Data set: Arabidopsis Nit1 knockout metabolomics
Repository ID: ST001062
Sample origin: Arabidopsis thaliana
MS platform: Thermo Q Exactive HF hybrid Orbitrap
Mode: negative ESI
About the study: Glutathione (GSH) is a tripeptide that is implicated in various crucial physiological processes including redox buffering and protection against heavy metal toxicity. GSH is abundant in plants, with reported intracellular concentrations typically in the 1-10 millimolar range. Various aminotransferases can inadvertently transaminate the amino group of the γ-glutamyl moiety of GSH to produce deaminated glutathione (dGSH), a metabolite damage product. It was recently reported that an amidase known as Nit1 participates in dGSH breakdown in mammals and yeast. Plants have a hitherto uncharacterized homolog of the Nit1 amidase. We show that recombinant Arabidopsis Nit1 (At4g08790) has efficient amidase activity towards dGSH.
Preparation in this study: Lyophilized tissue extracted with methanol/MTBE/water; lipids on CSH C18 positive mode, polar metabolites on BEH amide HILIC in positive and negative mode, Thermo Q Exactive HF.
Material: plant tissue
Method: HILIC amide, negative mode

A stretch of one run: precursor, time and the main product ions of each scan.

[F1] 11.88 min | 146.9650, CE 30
58.958 : 1 / 61.987 : 100 /
102.948 : 4

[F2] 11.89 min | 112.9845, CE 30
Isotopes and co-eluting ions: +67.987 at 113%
63.721 : 91 / 65.740 : 100 /
97.458 : 95

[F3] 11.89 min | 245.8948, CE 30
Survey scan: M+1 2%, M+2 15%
61.987 : 100 / 137.042 : 1 /
182.955 : 1 / 199.901 : 36 /
245.895 : 37

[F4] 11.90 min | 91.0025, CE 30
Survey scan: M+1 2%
55.923 : 91 / 60.918 : 77 /
64.067 : 97 / 67.028 : 86 /
73.095 : 94 / 75.926 : 78 /
77.891 : 77 / 78.037 : 88 /
84.939 : 100

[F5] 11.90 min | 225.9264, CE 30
61.987 : 100 / 225.927 : 63

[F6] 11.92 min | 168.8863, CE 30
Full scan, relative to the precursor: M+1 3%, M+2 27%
61.987 : 9 / 122.872 : 1 /
122.893 : 100

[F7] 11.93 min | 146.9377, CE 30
61.987 : 100 / 102.948 : 4

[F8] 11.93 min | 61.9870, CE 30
61.987 : 100

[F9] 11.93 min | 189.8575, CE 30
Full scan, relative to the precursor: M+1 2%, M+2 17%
61.987 : 16 / 143.864 : 100 /
161.875 : 48 / 189.858 : 15

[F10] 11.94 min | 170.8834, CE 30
61.987 : 8 / 122.893 : 2 /
124.890 : 100

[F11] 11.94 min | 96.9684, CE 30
69.781 : 1 / 78.958 : 100 /
96.969 : 16

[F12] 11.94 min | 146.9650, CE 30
61.987 : 100 / 87.924 : 1 /
102.948 : 3

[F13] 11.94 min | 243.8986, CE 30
61.987 : 100 / 103.919 : 11 /
105.917 : 1 / 105.924 : 4 /
149.912 : 5 / 151.916 : 7 /
195.905 : 2 / 197.906 : 48 /
213.916 : 3 / 215.920 : 11 /
243.899 : 42

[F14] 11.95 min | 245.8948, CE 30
61.987 : 100 / 153.908 : 1 /
199.901 : 35 / 245.895 : 37

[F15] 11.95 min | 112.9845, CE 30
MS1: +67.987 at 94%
55.620 : 81 / 60.210 : 80 /
65.162 : 81 / 68.973 : 84 /
68.994 : 100 / 78.258 : 87

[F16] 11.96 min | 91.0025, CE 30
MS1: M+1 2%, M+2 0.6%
69.786 : 84 / 86.133 : 100

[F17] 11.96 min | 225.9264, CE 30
61.987 : 100 / 225.927 : 61

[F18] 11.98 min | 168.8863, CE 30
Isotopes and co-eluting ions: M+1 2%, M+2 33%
61.987 : 10 / 122.871 : 1 /
122.893 : 100

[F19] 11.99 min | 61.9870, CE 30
61.987 : 100

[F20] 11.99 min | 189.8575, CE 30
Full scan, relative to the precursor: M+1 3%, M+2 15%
61.987 : 15 / 143.864 : 100 /
161.875 : 45 / 189.858 : 15

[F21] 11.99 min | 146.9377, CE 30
61.987 : 100 / 102.948 : 3

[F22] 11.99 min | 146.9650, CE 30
61.987 : 100 / 102.948 : 3 /
146.965 : 1

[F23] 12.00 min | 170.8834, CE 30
61.987 : 10 / 122.893 : 2 /
124.868 : 1 / 124.890 : 100

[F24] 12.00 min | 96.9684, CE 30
78.958 : 100 / 82.944 : 1 /
96.968 : 17

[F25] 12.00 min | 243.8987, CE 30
61.987 : 100 / 103.919 : 10 /
105.917 : 2 / 105.924 : 5 /
149.912 : 4 / 151.916 : 6 /
195.905 : 2 / 197.906 : 49 /
213.917 : 4 / 215.920 : 13 /
243.900 : 43

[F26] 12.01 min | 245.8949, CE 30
61.987 : 100 / 153.908 : 2 /
199.901 : 37 / 218.268 : 4 /
245.895 : 36

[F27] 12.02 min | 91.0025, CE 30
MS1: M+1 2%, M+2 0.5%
54.496 : 100 / 60.441 : 99 /
60.818 : 89

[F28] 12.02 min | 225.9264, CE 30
61.987 : 100 / 216.523 : 1 /
225.926 : 58

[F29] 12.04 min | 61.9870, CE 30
61.987 : 100

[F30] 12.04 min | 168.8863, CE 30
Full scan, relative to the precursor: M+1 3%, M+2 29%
61.987 : 9 / 122.893 : 100 /
122.914 : 1
